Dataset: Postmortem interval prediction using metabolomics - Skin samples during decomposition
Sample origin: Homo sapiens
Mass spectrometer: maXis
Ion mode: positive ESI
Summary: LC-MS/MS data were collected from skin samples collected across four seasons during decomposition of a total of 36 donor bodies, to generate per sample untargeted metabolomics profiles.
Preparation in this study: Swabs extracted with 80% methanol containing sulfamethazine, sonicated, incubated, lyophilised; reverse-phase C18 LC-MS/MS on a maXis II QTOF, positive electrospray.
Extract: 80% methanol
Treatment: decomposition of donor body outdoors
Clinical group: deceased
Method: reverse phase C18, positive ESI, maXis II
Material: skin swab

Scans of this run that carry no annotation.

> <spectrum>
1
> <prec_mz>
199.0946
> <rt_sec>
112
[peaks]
peak 83.078 / 164, peak 105.037 / 107, peak 137.058 / 133, peak 181.065 / 179, peak 181.093 / 156, peak 183.109 / 51, peak 199.092 / 999
//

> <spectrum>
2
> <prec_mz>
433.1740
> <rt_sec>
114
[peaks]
peak 125.084 / 56, peak 183.104 / 56, peak 223.091 / 156, peak 225.107 / 104, peak 232.072 / 61, peak 233.076 / 999, peak 234.093 / 71, peak 285.110 / 69
peak 290.102 / 68, peak 338.148 / 58
//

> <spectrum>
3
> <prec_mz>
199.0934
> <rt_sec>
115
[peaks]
peak 105.029 / 149, peak 135.954 / 72, peak 137.026 / 82, peak 143.039 / 87, peak 163.151 / 85, peak 181.080 / 71, peak 181.125 / 61, peak 183.101 / 107
peak 197.016 / 61, peak 199.092 / 999
//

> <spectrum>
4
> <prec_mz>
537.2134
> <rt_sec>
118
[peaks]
peak 336.824 / 31, peak 337.102 / 999, peak 338.111 / 343, peak 339.096 / 44, peak 365.135 / 146
//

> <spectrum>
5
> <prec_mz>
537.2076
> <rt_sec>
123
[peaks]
peak 223.141 / 69, peak 225.074 / 69, peak 233.078 / 72, peak 303.103 / 72, peak 337.107 / 999, peak 338.103 / 150, peak 365.124 / 132, peak 366.140 / 64
peak 534.331 / 69, peak 535.169 / 64
//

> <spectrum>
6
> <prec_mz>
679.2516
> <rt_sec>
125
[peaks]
peak 337.104 / 522, peak 338.107 / 126, peak 365.013 / 40, peak 365.136 / 999, peak 366.141 / 196, peak 367.139 / 49
//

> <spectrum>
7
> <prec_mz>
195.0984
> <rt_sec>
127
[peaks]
peak 96.056 / 159, peak 175.097 / 36, peak 195.100 / 999
//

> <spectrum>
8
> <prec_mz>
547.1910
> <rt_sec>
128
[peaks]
peak 233.074 / 124, peak 337.013 / 56, peak 337.105 / 999, peak 338.064 / 49, peak 338.109 / 143
//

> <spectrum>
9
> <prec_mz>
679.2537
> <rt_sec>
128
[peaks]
peak 337.032 / 41, peak 337.103 / 730, peak 338.104 / 112, peak 339.115 / 32, peak 365.135 / 999, peak 366.056 / 38, peak 366.141 / 290, peak 367.120 / 35
peak 367.147 / 36
//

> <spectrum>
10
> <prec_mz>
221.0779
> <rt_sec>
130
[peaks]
peak 149.093 / 77, peak 150.926 / 56, peak 159.084 / 41, peak 165.067 / 51, peak 179.034 / 39, peak 181.051 / 26, peak 195.055 / 60, peak 204.131 / 32
peak 216.018 / 82, peak 221.074 / 999
//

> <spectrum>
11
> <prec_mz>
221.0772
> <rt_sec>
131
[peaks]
peak 163.067 / 82, peak 174.058 / 78, peak 179.070 / 58, peak 187.049 / 55, peak 188.094 / 85, peak 192.105 / 51, peak 202.105 / 64, peak 203.111 / 73
peak 215.033 / 54, peak 221.075 / 999
//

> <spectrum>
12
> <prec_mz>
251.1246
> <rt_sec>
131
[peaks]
peak 125.124 / 56, peak 137.096 / 76, peak 161.101 / 72, peak 184.096 / 66, peak 195.122 / 64, peak 197.079 / 113, peak 223.108 / 70, peak 224.097 / 58
peak 227.023 / 60, peak 251.125 / 999
//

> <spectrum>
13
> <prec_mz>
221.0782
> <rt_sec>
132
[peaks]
peak 120.050 / 38, peak 178.121 / 82, peak 179.047 / 59, peak 192.024 / 62, peak 193.092 / 46, peak 204.069 / 17, peak 217.071 / 83, peak 221.075 / 999
//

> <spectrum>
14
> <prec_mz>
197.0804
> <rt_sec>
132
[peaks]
peak 125.066 / 924, peak 126.064 / 306, peak 141.057 / 380, peak 151.042 / 999, peak 152.103 / 442, peak 153.087 / 374, peak 179.073 / 523, peak 180.066 / 306
peak 181.066 / 448, peak 181.093 / 428
//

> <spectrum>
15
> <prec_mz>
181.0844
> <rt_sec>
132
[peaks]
peak 99.045 / 423, peak 105.038 / 218, peak 136.060 / 210, peak 137.059 / 177, peak 153.938 / 189, peak 157.973 / 226, peak 161.026 / 201, peak 163.084 / 206
peak 169.056 / 214, peak 181.081 / 999
//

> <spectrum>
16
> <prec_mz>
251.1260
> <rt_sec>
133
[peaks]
peak 105.028 / 63, peak 132.083 / 48, peak 143.072 / 52, peak 163.076 / 58, peak 175.083 / 57, peak 197.050 / 72, peak 207.081 / 81, peak 217.107 / 66
peak 234.074 / 65, peak 251.126 / 999
//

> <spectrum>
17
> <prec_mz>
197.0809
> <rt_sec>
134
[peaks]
peak 95.052 / 185, peak 105.038 / 80, peak 123.034 / 111, peak 125.053 / 162, peak 139.069 / 97, peak 151.036 / 347, peak 154.959 / 107, peak 179.066 / 230
peak 181.083 / 370, peak 197.078 / 999
//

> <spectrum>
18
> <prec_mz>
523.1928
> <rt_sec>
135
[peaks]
peak 167.072 / 79, peak 209.064 / 54, peak 209.084 / 112, peak 336.912 / 44, peak 336.990 / 44, peak 337.016 / 68, peak 337.104 / 999, peak 338.073 / 71
peak 338.111 / 144, peak 365.134 / 49
//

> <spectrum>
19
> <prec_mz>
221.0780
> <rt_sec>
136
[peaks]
peak 100.118 / 658, peak 105.034 / 999, peak 136.116 / 388, peak 161.096 / 576, peak 163.080 / 647, peak 176.119 / 764, peak 198.021 / 682, peak 203.072 / 259
//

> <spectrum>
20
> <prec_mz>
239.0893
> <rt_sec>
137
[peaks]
peak 105.014 / 210, peak 117.088 / 457, peak 123.036 / 358, peak 163.074 / 999, peak 178.095 / 273, peak 199.102 / 358, peak 213.111 / 189, peak 222.212 / 237
peak 223.116 / 295
//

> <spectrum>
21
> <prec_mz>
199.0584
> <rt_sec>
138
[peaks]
peak 115.081 / 162, peak 123.046 / 335, peak 140.046 / 248, peak 155.060 / 206, peak 155.074 / 173, peak 155.110 / 165, peak 181.081 / 209, peak 183.102 / 190
peak 183.135 / 170, peak 199.056 / 999
//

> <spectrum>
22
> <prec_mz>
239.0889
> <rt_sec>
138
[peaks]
peak 85.102 / 347, peak 105.032 / 395, peak 109.094 / 568, peak 137.066 / 389, peak 163.072 / 999, peak 164.078 / 724, peak 181.050 / 401, peak 199.061 / 341
peak 216.078 / 353, peak 220.080 / 305
//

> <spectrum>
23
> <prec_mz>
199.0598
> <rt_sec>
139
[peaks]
peak 95.054 / 186, peak 105.030 / 196, peak 123.030 / 214, peak 123.047 / 247, peak 140.045 / 783, peak 155.048 / 186, peak 155.069 / 557, peak 167.034 / 178
peak 181.085 / 224, peak 199.057 / 999
//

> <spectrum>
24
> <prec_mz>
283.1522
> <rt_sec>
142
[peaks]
peak 99.044 / 286, peak 125.106 / 199, peak 139.111 / 172, peak 248.097 / 186, peak 265.227 / 195, peak 267.052 / 220, peak 267.127 / 268, peak 267.152 / 202
peak 281.137 / 270, peak 283.149 / 999
//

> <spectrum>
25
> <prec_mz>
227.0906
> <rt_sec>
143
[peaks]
peak 95.088 / 70, peak 149.059 / 87, peak 155.070 / 112, peak 181.046 / 199, peak 181.085 / 158, peak 181.127 / 92, peak 191.095 / 95, peak 196.978 / 67
peak 209.085 / 149, peak 227.088 / 999
//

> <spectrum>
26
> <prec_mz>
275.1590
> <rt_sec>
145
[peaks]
peak 88.114 / 819, peak 95.080 / 698, peak 165.083 / 734, peak 184.135 / 638, peak 184.166 / 843, peak 185.076 / 674, peak 189.110 / 758, peak 210.081 / 999
peak 214.147 / 674, peak 262.067 / 710
//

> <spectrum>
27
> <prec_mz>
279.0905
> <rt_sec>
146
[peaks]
peak 124.086 / 85, peak 155.971 / 24, peak 156.000 / 23, peak 156.968 / 23, peak 187.080 / 23, peak 204.042 / 125, peak 237.110 / 43, peak 255.011 / 26
peak 277.077 / 46, peak 279.087 / 999
//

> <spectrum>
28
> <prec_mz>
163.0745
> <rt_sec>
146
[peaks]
peak 105.032 / 434, peak 106.038 / 132, peak 131.051 / 60, peak 163.071 / 999
//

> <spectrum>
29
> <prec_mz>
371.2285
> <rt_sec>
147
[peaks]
peak 89.058 / 209, peak 133.090 / 819, peak 177.116 / 287, peak 195.124 / 372, peak 259.196 / 245, peak 266.253 / 235, peak 275.137 / 212, peak 325.134 / 229
peak 353.144 / 229, peak 371.233 / 999
//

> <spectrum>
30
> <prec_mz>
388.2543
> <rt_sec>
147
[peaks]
peak 156.101 / 162, peak 207.141 / 172, peak 208.142 / 190, peak 223.103 / 169, peak 233.071 / 285, peak 250.831 / 175, peak 301.189 / 178, peak 327.209 / 276
peak 345.157 / 215, peak 371.223 / 999
//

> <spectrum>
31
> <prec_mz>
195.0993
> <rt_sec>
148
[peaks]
peak 84.079 / 69, peak 93.069 / 74, peak 148.074 / 115, peak 166.090 / 58, peak 178.121 / 107, peak 180.085 / 81, peak 195.099 / 999
//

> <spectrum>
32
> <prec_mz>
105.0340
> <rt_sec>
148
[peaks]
peak 104.063 / 125, peak 105.032 / 999, peak 105.063 / 113
//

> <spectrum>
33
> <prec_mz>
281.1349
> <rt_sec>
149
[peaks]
peak 95.086 / 51, peak 157.012 / 52, peak 179.141 / 51, peak 245.111 / 51, peak 247.137 / 52, peak 247.244 / 52, peak 263.234 / 70, peak 265.140 / 69
peak 279.093 / 68, peak 281.136 / 999
//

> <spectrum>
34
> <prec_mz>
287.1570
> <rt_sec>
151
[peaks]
peak 99.049 / 175, peak 132.038 / 172, peak 185.129 / 263, peak 226.089 / 183, peak 242.178 / 210, peak 252.134 / 228, peak 269.162 / 177, peak 285.151 / 320
peak 285.185 / 247, peak 287.158 / 999
//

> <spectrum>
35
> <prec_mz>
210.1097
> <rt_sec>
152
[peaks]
peak 99.034 / 18, peak 102.970 / 20, peak 105.032 / 128, peak 109.105 / 26, peak 148.995 / 18, peak 149.057 / 167, peak 154.074 / 19, peak 161.031 / 20
peak 165.130 / 27, peak 210.108 / 999
//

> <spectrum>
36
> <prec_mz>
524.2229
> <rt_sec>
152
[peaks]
peak 210.074 / 40, peak 210.107 / 201, peak 265.139 / 45, peak 283.158 / 49, peak 337.039 / 50, peak 337.106 / 999, peak 338.110 / 236, peak 339.101 / 80
peak 339.135 / 38, peak 365.127 / 62
//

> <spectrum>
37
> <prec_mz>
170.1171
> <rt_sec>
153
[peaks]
peak 83.084 / 215, peak 97.104 / 146, peak 111.040 / 178, peak 111.081 / 151, peak 125.093 / 194, peak 151.037 / 202, peak 152.074 / 149, peak 153.093 / 266
peak 156.040 / 247, peak 170.115 / 999
//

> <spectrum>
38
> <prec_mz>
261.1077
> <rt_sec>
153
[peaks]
peak 104.080 / 57, peak 106.036 / 57, peak 109.102 / 49, peak 151.078 / 57, peak 153.100 / 53, peak 171.095 / 58, peak 228.128 / 55, peak 243.110 / 48
peak 244.155 / 105, peak 261.106 / 999
//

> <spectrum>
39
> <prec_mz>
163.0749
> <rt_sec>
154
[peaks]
peak 105.032 / 999, peak 131.054 / 340
//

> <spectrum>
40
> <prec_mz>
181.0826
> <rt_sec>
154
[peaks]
peak 93.061 / 112, peak 112.989 / 67, peak 133.058 / 101, peak 157.034 / 99, peak 158.966 / 99, peak 159.971 / 51, peak 162.085 / 64, peak 163.083 / 117
peak 175.989 / 102, peak 181.079 / 999
//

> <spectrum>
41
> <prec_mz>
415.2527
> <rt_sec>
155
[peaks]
peak 133.085 / 678, peak 171.104 / 224, peak 203.033 / 175, peak 203.088 / 189, peak 221.134 / 175, peak 239.145 / 189, peak 327.192 / 221, peak 371.213 / 224
peak 389.092 / 178, peak 415.248 / 999
//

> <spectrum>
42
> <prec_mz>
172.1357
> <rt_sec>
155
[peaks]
peak 99.080 / 965, peak 113.065 / 709, peak 119.090 / 663, peak 147.044 / 999, peak 150.009 / 511, peak 153.092 / 500, peak 153.124 / 697, peak 155.095 / 720
//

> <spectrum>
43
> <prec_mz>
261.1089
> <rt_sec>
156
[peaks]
peak 118.089 / 700, peak 169.081 / 956, peak 181.062 / 999, peak 197.053 / 785, peak 215.082 / 714, peak 215.187 / 828, peak 222.103 / 771, peak 229.020 / 814
peak 244.111 / 714, peak 247.040 / 871
//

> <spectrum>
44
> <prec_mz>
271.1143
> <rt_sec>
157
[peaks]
peak 125.058 / 54, peak 161.090 / 58, peak 167.104 / 48, peak 169.055 / 50, peak 182.976 / 47, peak 183.088 / 50, peak 247.025 / 149, peak 249.066 / 67
peak 255.106 / 51, peak 271.111 / 999
//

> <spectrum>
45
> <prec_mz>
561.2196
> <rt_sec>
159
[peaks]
peak 163.076 / 191, peak 224.096 / 156, peak 231.051 / 181, peak 249.024 / 160, peak 249.069 / 618, peak 251.078 / 206, peak 325.135 / 154, peak 337.102 / 999
peak 365.109 / 306, peak 387.132 / 743
//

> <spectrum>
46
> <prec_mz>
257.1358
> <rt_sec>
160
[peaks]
peak 96.095 / 79, peak 105.032 / 119, peak 107.088 / 154, peak 111.083 / 76, peak 125.104 / 83, peak 163.080 / 91, peak 181.121 / 76, peak 222.082 / 80
peak 240.127 / 127, peak 257.136 / 999
//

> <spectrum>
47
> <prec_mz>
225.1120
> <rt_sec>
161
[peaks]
peak 121.031 / 330, peak 123.079 / 171, peak 127.105 / 157, peak 139.049 / 154, peak 162.067 / 159, peak 165.058 / 147, peak 207.135 / 299, peak 208.132 / 247
peak 209.122 / 228, peak 209.149 / 999
//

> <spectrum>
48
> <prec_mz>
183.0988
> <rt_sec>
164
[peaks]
peak 99.048 / 133, peak 112.120 / 199, peak 123.074 / 152, peak 137.088 / 211, peak 141.959 / 123, peak 159.968 / 553, peak 162.009 / 206, peak 165.087 / 237
peak 165.124 / 121, peak 183.096 / 999
//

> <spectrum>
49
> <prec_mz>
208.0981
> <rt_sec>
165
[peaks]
peak 76.040 / 847, peak 105.045 / 413, peak 105.073 / 999, peak 106.041 / 507, peak 106.067 / 427, peak 121.083 / 485, peak 133.071 / 528, peak 151.103 / 449
peak 175.086 / 557, peak 190.061 / 528
//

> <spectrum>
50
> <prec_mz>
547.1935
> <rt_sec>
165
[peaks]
peak 233.079 / 101, peak 337.105 / 999, peak 338.091 / 149, peak 339.105 / 61, peak 545.205 / 56
//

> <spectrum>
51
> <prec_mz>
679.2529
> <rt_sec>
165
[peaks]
peak 337.103 / 478, peak 338.106 / 83, peak 365.136 / 999, peak 366.136 / 231, peak 367.135 / 46
//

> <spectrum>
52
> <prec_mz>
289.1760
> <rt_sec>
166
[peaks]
peak 91.053 / 266, peak 97.044 / 293, peak 107.066 / 255, peak 203.127 / 228, peak 231.085 / 274, peak 233.056 / 204, peak 233.149 / 239, peak 244.194 / 397
peak 244.212 / 293, peak 289.174 / 999
//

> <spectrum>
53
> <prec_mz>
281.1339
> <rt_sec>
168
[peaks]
peak 95.084 / 290, peak 123.040 / 314, peak 130.051 / 166, peak 138.129 / 147, peak 149.021 / 145, peak 243.056 / 184, peak 265.138 / 160, peak 265.154 / 218
peak 265.246 / 218, peak 281.136 / 999
//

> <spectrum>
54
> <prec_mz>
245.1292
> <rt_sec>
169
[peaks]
peak 93.068 / 52, peak 120.082 / 118, peak 126.106 / 77, peak 181.049 / 63, peak 217.121 / 82, peak 226.046 / 58, peak 226.110 / 56, peak 226.125 / 58
peak 226.148 / 110, peak 245.126 / 999
//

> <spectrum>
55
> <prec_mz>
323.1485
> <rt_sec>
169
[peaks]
peak 137.136 / 87, peak 155.071 / 98, peak 162.114 / 96, peak 166.087 / 95, peak 201.165 / 94, peak 271.178 / 86, peak 283.268 / 105, peak 287.184 / 120
peak 321.134 / 94, peak 323.152 / 999
//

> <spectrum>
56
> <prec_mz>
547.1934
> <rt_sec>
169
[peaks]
peak 233.076 / 174, peak 337.031 / 41, peak 337.104 / 999, peak 338.040 / 31, peak 338.105 / 166, peak 365.138 / 42
//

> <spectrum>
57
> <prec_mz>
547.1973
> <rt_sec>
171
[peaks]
peak 133.086 / 113, peak 177.110 / 177, peak 181.048 / 65, peak 233.077 / 177, peak 337.105 / 999, peak 338.051 / 47, peak 338.106 / 183, peak 339.111 / 57
peak 365.140 / 52, peak 545.199 / 43
//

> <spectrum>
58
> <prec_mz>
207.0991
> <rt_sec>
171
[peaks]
peak 105.071 / 163, peak 121.051 / 155, peak 147.072 / 172, peak 160.070 / 101, peak 162.070 / 118, peak 165.042 / 160, peak 168.013 / 93, peak 189.132 / 155
peak 191.126 / 118, peak 207.098 / 999
//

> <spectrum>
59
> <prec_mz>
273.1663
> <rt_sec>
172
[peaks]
peak 143.050 / 49, peak 168.135 / 36, peak 182.036 / 43, peak 188.151 / 35, peak 190.068 / 62, peak 206.121 / 39, peak 237.095 / 42, peak 254.166 / 40
peak 255.176 / 52, peak 273.163 / 999
//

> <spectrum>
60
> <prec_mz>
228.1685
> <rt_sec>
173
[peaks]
peak 103.058 / 99, peak 113.034 / 128, peak 125.060 / 104, peak 186.163 / 128, peak 199.151 / 106, peak 201.101 / 101, peak 209.159 / 420, peak 211.094 / 164
peak 212.139 / 139, peak 228.165 / 999
//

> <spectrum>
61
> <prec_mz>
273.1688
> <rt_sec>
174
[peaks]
peak 105.020 / 135, peak 113.061 / 92, peak 153.098 / 97, peak 173.102 / 121, peak 175.121 / 103, peak 194.950 / 94, peak 227.137 / 135, peak 228.176 / 86
peak 230.052 / 95, peak 273.167 / 999
//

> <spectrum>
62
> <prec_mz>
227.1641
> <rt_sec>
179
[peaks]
peak 109.098 / 285, peak 125.095 / 179, peak 127.080 / 216, peak 127.113 / 368, peak 149.063 / 136, peak 151.113 / 254, peak 191.141 / 261, peak 209.150 / 999
peak 210.157 / 222, peak 227.167 / 946
//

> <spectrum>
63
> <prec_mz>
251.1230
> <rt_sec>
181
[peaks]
peak 101.060 / 735, peak 114.068 / 908, peak 127.072 / 570, peak 171.110 / 553, peak 207.110 / 537, peak 209.188 / 495, peak 215.019 / 719, peak 232.157 / 471
peak 234.164 / 966, peak 251.124 / 999
//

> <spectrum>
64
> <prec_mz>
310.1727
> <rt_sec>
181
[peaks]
peak 95.049 / 721, peak 123.077 / 865, peak 165.131 / 999, peak 172.074 / 721, peak 205.011 / 824, peak 267.145 / 762, peak 271.185 / 773, peak 293.137 / 968
peak 293.197 / 752, peak 308.186 / 844
//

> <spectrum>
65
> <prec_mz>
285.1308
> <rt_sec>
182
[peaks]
peak 99.044 / 490, peak 105.032 / 509, peak 177.167 / 893, peak 209.108 / 648, peak 249.152 / 470, peak 265.248 / 774, peak 269.136 / 933, peak 283.108 / 549
peak 283.138 / 999, peak 283.208 / 668
//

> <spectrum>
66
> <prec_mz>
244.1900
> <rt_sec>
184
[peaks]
peak 96.054 / 228, peak 99.045 / 148, peak 123.076 / 173, peak 167.103 / 185, peak 181.183 / 158, peak 198.187 / 999, peak 207.140 / 183, peak 209.122 / 146
peak 225.152 / 334, peak 228.164 / 146
//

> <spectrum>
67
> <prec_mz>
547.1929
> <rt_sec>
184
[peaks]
peak 233.047 / 45, peak 233.078 / 201, peak 234.079 / 60, peak 305.128 / 70, peak 337.053 / 110, peak 337.104 / 999, peak 337.183 / 43, peak 338.016 / 42
peak 338.105 / 325, peak 365.142 / 69
//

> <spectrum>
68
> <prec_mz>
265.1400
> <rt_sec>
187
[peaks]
peak 119.087 / 21, peak 125.053 / 21, peak 155.116 / 25, peak 209.115 / 43, peak 236.160 / 24, peak 247.128 / 29, peak 248.133 / 29, peak 249.147 / 26
peak 263.118 / 21, peak 265.140 / 999
//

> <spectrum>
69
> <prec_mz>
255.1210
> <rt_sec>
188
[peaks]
peak 81.073 / 206, peak 93.076 / 290, peak 157.125 / 259, peak 163.079 / 203, peak 231.028 / 224, peak 236.130 / 259, peak 237.152 / 378, peak 237.205 / 229
peak 247.038 / 209, peak 255.117 / 999
//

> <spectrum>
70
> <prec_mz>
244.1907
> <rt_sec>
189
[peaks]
peak 99.039 / 117, peak 135.085 / 112, peak 145.105 / 176, peak 163.112 / 156, peak 183.139 / 191, peak 198.141 / 109, peak 198.181 / 563, peak 199.187 / 148
peak 203.126 / 111, peak 244.187 / 999
//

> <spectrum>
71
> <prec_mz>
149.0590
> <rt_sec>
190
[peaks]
peak 105.033 / 157, peak 149.059 / 999
//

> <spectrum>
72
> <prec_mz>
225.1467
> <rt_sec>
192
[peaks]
peak 121.107 / 213, peak 135.116 / 93, peak 161.094 / 101, peak 173.136 / 100, peak 197.034 / 106, peak 197.176 / 94, peak 207.027 / 89, peak 208.147 / 111
peak 209.117 / 105, peak 225.144 / 999
//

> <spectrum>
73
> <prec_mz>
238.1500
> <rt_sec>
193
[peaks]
peak 114.067 / 50, peak 117.093 / 49, peak 147.094 / 53, peak 153.089 / 61, peak 163.046 / 71, peak 163.075 / 316, peak 183.084 / 47, peak 195.096 / 61
peak 226.084 / 78, peak 238.148 / 999
//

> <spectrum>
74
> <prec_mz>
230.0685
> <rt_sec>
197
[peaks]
peak 105.033 / 999, peak 149.053 / 196, peak 150.063 / 371, peak 179.002 / 159, peak 197.005 / 324, peak 207.059 / 251, peak 212.096 / 225, peak 215.022 / 760
peak 225.060 / 174, peak 230.069 / 783
//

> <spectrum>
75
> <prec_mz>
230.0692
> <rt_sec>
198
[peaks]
peak 100.986 / 220, peak 105.035 / 999, peak 149.059 / 339, peak 150.056 / 544, peak 160.991 / 311, peak 178.996 / 220, peak 180.001 / 239, peak 197.014 / 517
peak 215.023 / 877, peak 230.071 / 484
//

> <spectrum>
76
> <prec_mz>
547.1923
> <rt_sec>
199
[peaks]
peak 233.078 / 138, peak 337.105 / 999, peak 338.107 / 158
//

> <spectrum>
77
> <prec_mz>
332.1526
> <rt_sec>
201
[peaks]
peak 109.073 / 63, peak 149.016 / 79, peak 149.060 / 999, peak 150.071 / 87, peak 158.993 / 86, peak 165.060 / 70, peak 260.106 / 61, peak 261.083 / 72
peak 267.175 / 70, peak 316.125 / 88
//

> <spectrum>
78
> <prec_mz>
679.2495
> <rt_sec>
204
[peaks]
peak 335.182 / 41, peak 337.103 / 515, peak 338.106 / 101, peak 363.179 / 35, peak 365.061 / 95, peak 365.136 / 999, peak 366.086 / 31, peak 366.141 / 190
peak 367.145 / 64, peak 367.203 / 32
//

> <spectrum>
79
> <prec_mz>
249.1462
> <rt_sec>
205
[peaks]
peak 109.105 / 105, peak 111.048 / 127, peak 119.086 / 110, peak 137.086 / 127, peak 163.075 / 103, peak 215.064 / 105, peak 231.136 / 123, peak 233.171 / 110
peak 241.070 / 94, peak 249.143 / 999
//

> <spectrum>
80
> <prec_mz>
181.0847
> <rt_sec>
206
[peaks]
peak 95.050 / 267, peak 99.043 / 201, peak 105.030 / 346, peak 115.009 / 218, peak 123.032 / 297, peak 141.956 / 204, peak 155.042 / 204, peak 162.079 / 188
peak 163.077 / 195, peak 181.082 / 999
//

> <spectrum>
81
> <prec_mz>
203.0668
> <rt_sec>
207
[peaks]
peak 156.103 / 799, peak 157.105 / 472, peak 167.103 / 999, peak 182.037 / 835, peak 184.110 / 781, peak 187.076 / 817
//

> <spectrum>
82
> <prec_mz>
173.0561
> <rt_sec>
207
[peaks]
peak 98.083 / 77, peak 105.035 / 82, peak 106.075 / 65, peak 109.104 / 180, peak 150.934 / 74, peak 155.088 / 72, peak 160.996 / 91, peak 173.058 / 999
//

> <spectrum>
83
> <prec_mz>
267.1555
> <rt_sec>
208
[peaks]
peak 83.050 / 89, peak 139.075 / 80, peak 179.084 / 84, peak 181.085 / 73, peak 201.093 / 88, peak 205.119 / 92, peak 209.100 / 76, peak 229.097 / 76
peak 231.077 / 76, peak 267.154 / 999
//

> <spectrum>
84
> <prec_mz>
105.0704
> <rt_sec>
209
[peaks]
peak 103.033 / 22, peak 105.070 / 999
//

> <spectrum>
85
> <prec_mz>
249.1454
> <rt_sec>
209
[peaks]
peak 126.093 / 33, peak 172.114 / 36, peak 202.119 / 52, peak 213.155 / 38, peak 225.973 / 44, peak 229.084 / 33, peak 229.149 / 50, peak 230.148 / 152
peak 245.104 / 41, peak 249.145 / 999
//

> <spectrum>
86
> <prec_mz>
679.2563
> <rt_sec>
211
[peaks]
peak 107.047 / 34, peak 337.105 / 481, peak 338.094 / 78, peak 365.135 / 999, peak 365.192 / 38, peak 366.138 / 169, peak 367.159 / 45, peak 367.217 / 33
//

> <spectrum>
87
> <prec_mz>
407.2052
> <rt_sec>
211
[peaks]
peak 102.059 / 188, peak 203.125 / 593, peak 204.138 / 155, peak 225.109 / 292, peak 233.067 / 445, peak 251.120 / 157, peak 290.114 / 172, peak 391.212 / 185
peak 405.203 / 240, peak 407.202 / 999
//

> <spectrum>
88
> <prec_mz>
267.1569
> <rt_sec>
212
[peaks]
peak 165.097 / 95, peak 184.080 / 74, peak 193.167 / 63, peak 198.137 / 76, peak 220.148 / 65, peak 222.128 / 67, peak 229.060 / 76, peak 239.183 / 75
peak 251.060 / 80, peak 267.156 / 999
//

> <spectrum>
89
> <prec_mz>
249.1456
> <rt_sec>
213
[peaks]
peak 94.067 / 52, peak 117.091 / 61, peak 161.001 / 92, peak 187.024 / 46, peak 231.117 / 68, peak 232.207 / 53, peak 238.044 / 118, peak 240.123 / 108
peak 247.135 / 64, peak 249.142 / 999
//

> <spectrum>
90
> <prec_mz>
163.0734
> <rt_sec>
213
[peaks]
peak 105.006 / 51, peak 105.033 / 241, peak 107.059 / 117, peak 129.882 / 37, peak 135.113 / 72, peak 145.061 / 86, peak 160.894 / 67, peak 163.072 / 999
//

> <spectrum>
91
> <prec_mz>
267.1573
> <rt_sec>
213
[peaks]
peak 101.058 / 118, peak 123.115 / 97, peak 149.056 / 86, peak 151.074 / 140, peak 160.973 / 86, peak 207.100 / 104, peak 209.122 / 131, peak 215.018 / 121
peak 249.110 / 223, peak 267.155 / 999
//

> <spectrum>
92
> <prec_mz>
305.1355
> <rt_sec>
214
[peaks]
peak 95.052 / 275, peak 113.095 / 245, peak 201.100 / 306, peak 228.167 / 221, peak 269.178 / 374, peak 285.168 / 224, peak 288.197 / 357, peak 289.186 / 248
peak 303.168 / 269, peak 305.131 / 999
//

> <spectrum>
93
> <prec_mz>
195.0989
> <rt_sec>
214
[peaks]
peak 82.020 / 109, peak 105.025 / 68, peak 105.040 / 69, peak 125.092 / 109, peak 133.105 / 81, peak 152.041 / 102, peak 159.124 / 50, peak 177.133 / 194
peak 195.097 / 999
//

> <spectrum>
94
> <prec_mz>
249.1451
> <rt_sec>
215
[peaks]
peak 123.110 / 190, peak 137.050 / 167, peak 191.039 / 216, peak 191.088 / 110, peak 215.020 / 220, peak 219.069 / 144, peak 222.111 / 194, peak 231.140 / 209
peak 238.019 / 99, peak 249.141 / 999
//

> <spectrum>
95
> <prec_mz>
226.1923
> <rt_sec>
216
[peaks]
peak 99.044 / 76, peak 109.099 / 108, peak 121.100 / 84, peak 149.060 / 109, peak 169.057 / 98, peak 189.086 / 76, peak 207.142 / 82, peak 209.148 / 76
peak 211.078 / 79, peak 226.189 / 999
//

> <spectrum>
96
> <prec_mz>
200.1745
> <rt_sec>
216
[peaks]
peak 98.991 / 40, peak 122.110 / 94, peak 123.073 / 59, peak 181.080 / 35, peak 182.109 / 77, peak 183.099 / 97, peak 200.172 / 999
//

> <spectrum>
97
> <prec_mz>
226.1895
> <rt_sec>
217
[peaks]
peak 105.035 / 52, peak 113.009 / 66, peak 149.059 / 107, peak 155.111 / 59, peak 163.083 / 55, peak 163.108 / 57, peak 207.139 / 58, peak 209.151 / 65
peak 211.097 / 137, peak 226.191 / 999
//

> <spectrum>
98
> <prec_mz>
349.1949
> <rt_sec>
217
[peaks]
peak 125.100 / 578, peak 211.099 / 644, peak 233.077 / 545, peak 248.164 / 537, peak 283.028 / 644, peak 315.222 / 553, peak 331.177 / 883, peak 332.205 / 545
peak 347.148 / 677, peak 347.178 / 999
//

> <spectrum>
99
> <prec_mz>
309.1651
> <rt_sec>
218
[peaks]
peak 147.116 / 418, peak 149.095 / 173, peak 171.118 / 168, peak 210.021 / 160, peak 272.178 / 176, peak 283.064 / 171, peak 291.201 / 366, peak 307.088 / 317
peak 307.141 / 245, peak 309.165 / 999
//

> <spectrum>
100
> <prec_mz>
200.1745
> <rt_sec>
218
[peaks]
peak 105.032 / 749, peak 111.050 / 321, peak 111.083 / 928, peak 135.123 / 821, peak 155.067 / 785, peak 163.114 / 339, peak 176.048 / 999, peak 182.123 / 571
//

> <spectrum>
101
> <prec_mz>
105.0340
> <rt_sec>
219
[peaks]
peak 105.002 / 146, peak 105.033 / 999, peak 105.071 / 121
//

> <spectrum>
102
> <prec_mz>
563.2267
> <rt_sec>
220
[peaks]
peak 249.107 / 155, peak 337.104 / 999, peak 338.109 / 198, peak 365.138 / 56
//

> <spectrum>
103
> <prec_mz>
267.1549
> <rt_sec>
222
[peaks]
peak 124.014 / 91, peak 148.083 / 98, peak 177.068 / 103, peak 190.105 / 115, peak 215.034 / 110, peak 234.141 / 116, peak 247.167 / 93, peak 249.143 / 148
peak 250.126 / 108, peak 267.155 / 999
//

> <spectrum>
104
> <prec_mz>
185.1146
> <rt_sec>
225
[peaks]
peak 95.084 / 148, peak 96.090 / 191, peak 107.071 / 218, peak 121.105 / 166, peak 148.154 / 197, peak 149.093 / 151, peak 163.114 / 246, peak 168.141 / 203
peak 168.201 / 194, peak 185.113 / 999
//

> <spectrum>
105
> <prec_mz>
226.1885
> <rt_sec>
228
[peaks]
peak 95.081 / 167, peak 97.101 / 127, peak 128.111 / 184, peak 182.029 / 145, peak 190.131 / 137, peak 208.152 / 115, peak 209.084 / 130, peak 209.113 / 127
peak 211.087 / 431, peak 226.185 / 999
//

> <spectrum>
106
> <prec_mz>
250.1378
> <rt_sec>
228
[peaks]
peak 95.055 / 661, peak 99.074 / 545, peak 109.101 / 454, peak 179.047 / 380, peak 192.025 / 429, peak 208.120 / 413, peak 210.004 / 264, peak 227.058 / 396
peak 232.141 / 429, peak 250.139 / 999
//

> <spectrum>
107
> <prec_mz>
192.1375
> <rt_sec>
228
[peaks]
peak 105.059 / 46, peak 105.077 / 87, peak 106.064 / 36, peak 122.051 / 26, peak 122.092 / 135, peak 163.114 / 31, peak 173.140 / 16, peak 192.136 / 999
//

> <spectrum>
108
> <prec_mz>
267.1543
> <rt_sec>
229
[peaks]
peak 105.036 / 79, peak 112.109 / 77, peak 167.144 / 119, peak 170.115 / 68, peak 181.093 / 81, peak 225.068 / 82, peak 233.102 / 65, peak 248.212 / 69
peak 249.150 / 75, peak 267.154 / 999
//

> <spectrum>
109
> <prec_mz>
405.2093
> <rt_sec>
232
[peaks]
peak 163.073 / 161, peak 209.108 / 198, peak 213.108 / 999, peak 231.091 / 189, peak 231.124 / 569, peak 233.075 / 177, peak 307.190 / 191, peak 369.198 / 215
peak 387.205 / 756, peak 388.205 / 334
//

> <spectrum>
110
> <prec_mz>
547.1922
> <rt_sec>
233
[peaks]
peak 233.078 / 142, peak 337.102 / 999, peak 338.107 / 191, peak 339.101 / 44
//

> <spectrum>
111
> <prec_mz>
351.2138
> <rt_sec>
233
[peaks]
peak 123.114 / 178, peak 141.092 / 218, peak 202.109 / 171, peak 251.124 / 171, peak 291.108 / 160, peak 298.092 / 168, peak 305.176 / 157, peak 333.163 / 181
peak 349.160 / 650, peak 349.203 / 999
//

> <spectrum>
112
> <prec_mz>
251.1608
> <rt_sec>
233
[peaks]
peak 99.080 / 180, peak 120.079 / 183, peak 166.082 / 288, peak 179.977 / 208, peak 193.095 / 198, peak 229.064 / 223, peak 233.000 / 187, peak 233.108 / 198
peak 245.087 / 180, peak 251.162 / 999
//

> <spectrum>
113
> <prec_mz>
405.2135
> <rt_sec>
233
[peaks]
peak 171.104 / 154, peak 189.109 / 319, peak 213.112 / 408, peak 217.093 / 176, peak 227.130 / 999, peak 228.127 / 211, peak 245.135 / 358, peak 387.188 / 797
peak 388.190 / 244, peak 388.214 / 184
//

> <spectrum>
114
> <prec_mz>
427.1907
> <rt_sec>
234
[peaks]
peak 152.088 / 84, peak 209.074 / 100, peak 277.104 / 91, peak 310.157 / 81, peak 313.170 / 96, peak 335.214 / 202, peak 336.218 / 118, peak 425.127 / 100
peak 425.215 / 389, peak 427.185 / 999
//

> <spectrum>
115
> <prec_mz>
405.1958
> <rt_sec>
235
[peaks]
peak 199.098 / 196, peak 216.176 / 159, peak 217.107 / 241, peak 227.130 / 264, peak 233.090 / 198, peak 245.137 / 188, peak 385.222 / 172, peak 387.199 / 622
peak 388.206 / 243, peak 405.192 / 999
//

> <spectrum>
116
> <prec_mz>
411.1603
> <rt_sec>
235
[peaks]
peak 136.115 / 507, peak 199.152 / 635, peak 207.136 / 542, peak 235.090 / 571, peak 291.117 / 856, peak 351.099 / 656, peak 351.141 / 999, peak 376.183 / 585
peak 409.163 / 628, peak 409.237 / 877
//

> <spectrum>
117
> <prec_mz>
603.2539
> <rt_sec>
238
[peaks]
peak 261.109 / 165, peak 262.104 / 76, peak 363.174 / 47, peak 365.057 / 54, peak 365.133 / 999, peak 366.137 / 224, peak 367.208 / 50
//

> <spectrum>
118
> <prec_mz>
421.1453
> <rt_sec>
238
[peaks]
peak 180.994 / 12, peak 233.069 / 11, peak 261.107 / 17, peak 305.111 / 21, peak 328.100 / 10, peak 333.097 / 10, peak 343.106 / 10, peak 419.115 / 13
peak 419.242 / 34, peak 421.145 / 999
//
